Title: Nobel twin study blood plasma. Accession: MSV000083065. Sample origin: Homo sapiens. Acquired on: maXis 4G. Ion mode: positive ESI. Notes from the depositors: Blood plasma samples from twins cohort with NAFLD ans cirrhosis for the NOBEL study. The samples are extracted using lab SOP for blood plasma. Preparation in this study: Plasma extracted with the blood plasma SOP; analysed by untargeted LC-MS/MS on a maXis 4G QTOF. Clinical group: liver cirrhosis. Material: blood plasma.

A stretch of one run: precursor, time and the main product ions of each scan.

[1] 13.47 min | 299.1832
strong (>30%): 299.1837
medium (5-30%): 238.1623 210.0349 207.0501 132.9712
weak (<5%): 244.0992 191.1847 165.0281 133.0671 115.9623

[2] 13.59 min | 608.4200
strong (>30%): 608.4197
weak (<5%): 592.3611 588.4940 324.2905 236.1295 192.0703 151.0787 149.0748 112.0494 102.0552

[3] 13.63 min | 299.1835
strong (>30%): 299.1842
medium (5-30%): 240.1410 223.1669 151.1527 137.1311
weak (<5%): 281.1672 253.1802 242.0595 220.0863 143.0557

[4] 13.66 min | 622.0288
strong (>30%): 622.0305
medium (5-30%): 620.4318 618.4955 605.6030 604.5961 413.9707 245.9371 236.2357 206.9642 123.9953

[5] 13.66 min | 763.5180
strong (>30%): 184.0737
medium (5-30%): 761.5863 760.5774 625.5198 185.0772 101.0706
weak (<5%): 759.6371 759.5789 626.5311 125.0000

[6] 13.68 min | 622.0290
strong (>30%): 622.0319
medium (5-30%): 620.4871 604.6063 540.0024 421.5060 396.9669 267.9410 264.2709 254.2485 236.2311

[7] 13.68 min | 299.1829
strong (>30%): 299.1822
medium (5-30%): 297.3005 297.1786 228.1145 216.1300 216.1095 191.0929 175.0933 125.0486 98.9184

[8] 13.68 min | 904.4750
strong (>30%): 904.4808 306.9813 305.9808
medium (5-30%): 859.5109 335.2101 266.9951 246.9054 188.0908 184.0726 146.9815

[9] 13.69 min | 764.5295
strong (>30%): 184.0735
medium (5-30%): 764.5345 761.5873 625.5190 124.9989 101.0706
weak (<5%): 762.6141 762.4838 626.5149 185.0777

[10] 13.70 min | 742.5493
strong (>30%): 601.5172 184.0733
medium (5-30%): 742.5521 602.5225 124.9994
weak (<5%): 605.4823 599.5146 463.2166 185.0746 135.1124

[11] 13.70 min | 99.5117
strong (>30%): 98.0088 97.0075 89.0013 80.9386

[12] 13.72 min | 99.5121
strong (>30%): 97.0090 94.9635 88.0059 79.0014

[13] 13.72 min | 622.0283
strong (>30%): 622.0292
medium (5-30%): 477.9893 243.9414
weak (<5%): 540.0267 539.9941 435.2283 351.9653 338.1277 329.9601 227.9285

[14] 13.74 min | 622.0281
strong (>30%): 622.0305
medium (5-30%): 603.6006 558.0132 540.0037 475.9955 332.9323 291.9483 262.2499 250.2545 236.2426

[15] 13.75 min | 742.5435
strong (>30%): 601.5170 184.0731
medium (5-30%): 740.5363 602.5195 185.0784 124.9994 120.9665 119.0827
weak (<5%): 739.5002 167.0619

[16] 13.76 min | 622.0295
strong (>30%): 622.0328
medium (5-30%): 619.3766 618.8717 618.4787 602.5966 558.0295 477.9846 413.9760 287.9442 262.2498

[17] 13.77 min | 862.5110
strong (>30%): 862.5127 621.4884 146.9813
medium (5-30%): 859.6312 805.5619 804.5566 745.4658 622.4872 600.5195 184.0730

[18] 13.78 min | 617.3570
strong (>30%): 617.3613 615.5167 602.5775 597.5203 476.0004 259.1711 225.9372 220.1765 219.1835 188.0124

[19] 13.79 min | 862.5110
strong (>30%): 862.5175 804.5413 745.4733 621.4854 146.9830
medium (5-30%): 860.4763 858.6075 599.4973 305.9749 86.0954

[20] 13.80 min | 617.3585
strong (>30%): 615.5782 615.4792 599.5008 558.0162 540.0038 315.1397 262.2557 184.0786 157.0986 115.9613

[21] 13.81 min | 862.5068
strong (>30%): 862.5052 860.4808 805.5486 804.5504 621.4930 599.5078 146.9816 86.0967
medium (5-30%): 858.6006 745.4742

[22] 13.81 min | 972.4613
strong (>30%): 805.5581 804.5516 146.9810
medium (5-30%): 745.4768 623.4984 622.5044 621.4827 619.4634 599.5020 86.0961

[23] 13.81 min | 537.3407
strong (>30%): 537.3419 282.2823
medium (5-30%): 375.1907 363.7989 285.0388 278.7404 276.7729 259.0525 195.1413 164.1136

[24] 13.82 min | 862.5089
strong (>30%): 862.5105 804.5549 621.4826 184.0700 146.9808
medium (5-30%): 805.5412 746.4847 745.4637 599.4964 86.0952

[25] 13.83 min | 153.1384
strong (>30%): 153.1400 124.0857
medium (5-30%): 136.1078 135.9293 135.0661 134.0326 125.0789 115.9537 94.8975

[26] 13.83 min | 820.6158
strong (>30%): 184.0743
medium (5-30%): 820.6192 818.6031 817.5925 816.5852 705.4862 185.0782 162.9559 146.9812 86.0968

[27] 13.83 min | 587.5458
strong (>30%): 587.5478
medium (5-30%): 585.4275 585.3693 449.3275 299.1336 248.8578 156.1097 123.0793 101.0958 80.9491

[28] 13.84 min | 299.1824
strong (>30%): 299.1838
medium (5-30%): 253.1735 244.1626 239.0984 148.0872
weak (<5%): 297.0515 282.2784 230.1609 133.0379 125.0218

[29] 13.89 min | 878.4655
strong (>30%): 878.4587 876.4915 502.3316 305.9804 184.0735
medium (5-30%): 751.5779 269.0067 260.0588 196.0923 164.9852

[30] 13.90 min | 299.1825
strong (>30%): 299.1828
medium (5-30%): 280.2270 275.0974 212.1662 185.0801 161.0690 88.0738
weak (<5%): 272.1344 269.9109 213.0127

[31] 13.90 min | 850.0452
strong (>30%): 808.0076 184.0723
medium (5-30%): 848.5073 846.6324 846.5409 809.0091 779.5546 778.5391 479.3458 124.9987

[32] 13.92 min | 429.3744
strong (>30%): 429.3704 165.0923
medium (5-30%): 427.2070 403.3149 358.3089 347.1335 184.0744 182.0522 176.0643 141.0709

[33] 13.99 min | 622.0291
strong (>30%): 622.0312
medium (5-30%): 602.0148 267.9442 247.9989 228.9103 142.9370
weak (<5%): 419.2724 331.9522 269.9872 254.9325

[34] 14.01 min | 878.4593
strong (>30%): 878.4700 305.9833 184.0731
medium (5-30%): 875.5712 805.5732 751.5811 146.9839 124.9988 105.1111 104.1075

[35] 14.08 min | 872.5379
strong (>30%): 804.5484 622.4896 621.4852 184.0734 146.9813
medium (5-30%): 872.5384 805.5529 599.5150 502.3322 86.0971

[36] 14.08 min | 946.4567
strong (>30%): 804.5508 778.5356 595.4744 184.0729 146.9837
medium (5-30%): 944.4630 805.5583 779.5361 719.4692 86.0952

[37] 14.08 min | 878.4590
strong (>30%): 878.4572 502.3387 306.9743 305.9815 287.0016 146.9827
medium (5-30%): 874.4603 757.5242 692.5103 488.4187

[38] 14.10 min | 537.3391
strong (>30%): 537.3392 282.2857
medium (5-30%): 535.3226 534.4944 476.7680 453.9047 381.8051 318.7921 184.0722 123.0484

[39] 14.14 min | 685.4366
strong (>30%): 685.4350
medium (5-30%): 682.5791 657.9252 648.8499 637.0112 624.7088 556.9335 353.3476 330.8812 184.0718

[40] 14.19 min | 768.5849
strong (>30%): 184.0731
medium (5-30%): 768.5904 164.0081 124.9999
weak (<5%): 766.5892 627.5202 625.5131 185.0769 146.9783 86.0956

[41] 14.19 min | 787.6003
strong (>30%): 184.0733
medium (5-30%): 784.5790 783.5765 185.0770 124.9993
weak (<5%): 787.5933 785.6552 785.5823 146.9824 86.0970

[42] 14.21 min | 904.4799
strong (>30%): 904.4802 305.9810
medium (5-30%): 834.6053 833.5653 783.5264 778.5217 650.5265 559.5222 306.9811 146.9811

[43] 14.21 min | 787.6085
strong (>30%): 184.0740
medium (5-30%): 784.5802 783.5779 185.0762 124.9996
weak (<5%): 787.6074 785.6666 785.5728 186.0784 86.0944

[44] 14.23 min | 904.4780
strong (>30%): 904.4896 305.9787 146.9839
medium (5-30%): 902.4894 833.5832 778.5190 768.4888 559.5192 306.9845 86.0969

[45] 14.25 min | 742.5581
strong (>30%): 601.5235 184.0741
medium (5-30%): 740.5538 740.5088 739.5286 602.5355 559.5328 550.9767 146.9809 86.0943

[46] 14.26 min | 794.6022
strong (>30%): 184.0730
medium (5-30%): 794.6075 792.5770 651.5386 146.9806 124.9989
weak (<5%): 791.5685 790.5766 778.5424 86.0963

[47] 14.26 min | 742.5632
strong (>30%): 601.5250 184.0732
medium (5-30%): 740.5719 739.5122 602.5258 600.5132 421.3128 137.0529
weak (<5%): 603.5300 117.9611

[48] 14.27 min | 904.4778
strong (>30%): 904.4828 305.9773 146.9839 104.1071
medium (5-30%): 901.4885 832.5923 778.5333 246.9069 185.0769 176.7896

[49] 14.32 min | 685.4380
strong (>30%): 685.4362
medium (5-30%): 683.5983 681.7892 457.2080 443.1569 347.0154 268.8350 184.0740 177.0885 91.0539

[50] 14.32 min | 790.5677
strong (>30%): 184.0738
medium (5-30%): 787.6019 786.5929 651.5358 185.0787 146.9810 124.9996
weak (<5%): 790.5682 125.0806 124.0852

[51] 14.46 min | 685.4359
strong (>30%): 685.4363

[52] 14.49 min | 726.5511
strong (>30%): 686.4391 685.4355 184.0731
medium (5-30%): 687.4473 185.0757 125.0005
weak (<5%): 688.4473 585.5229 542.4935 361.2723

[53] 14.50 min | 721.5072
strong (>30%): 685.4385 542.4853 184.0735
medium (5-30%): 718.5378 686.4346 666.4795 585.5228 364.2642 361.2713 146.9819

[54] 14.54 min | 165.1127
strong (>30%): 165.1141 125.0812 124.0862
medium (5-30%): 149.0795 148.0848 145.9552 132.8923 121.9652 121.0725 97.0747

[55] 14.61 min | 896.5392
strong (>30%): 896.5374 832.5856 829.5542 828.5505 645.4858 146.9810
medium (5-30%): 833.5855 769.4797 649.5139 623.5060

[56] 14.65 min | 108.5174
strong (>30%): 100.0139 97.0077 88.0057

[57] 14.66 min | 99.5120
strong (>30%): 97.0091 88.0040
medium (5-30%): 98.0070 89.0026 83.9973 78.9983
weak (<5%): 93.0014 92.9474 79.9942

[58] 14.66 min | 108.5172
strong (>30%): 98.0136 97.0098 88.0031 78.9981
medium (5-30%): 107.0092 106.0145 97.9990 97.9193 89.0066 75.9453

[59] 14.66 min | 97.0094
strong (>30%): 97.0087 88.0039
medium (5-30%): 85.0037 78.9979

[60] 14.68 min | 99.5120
strong (>30%): 97.0092 88.0037
medium (5-30%): 98.0071 89.0024 78.9983
weak (<5%): 97.0723 93.0015 83.9967 79.9961
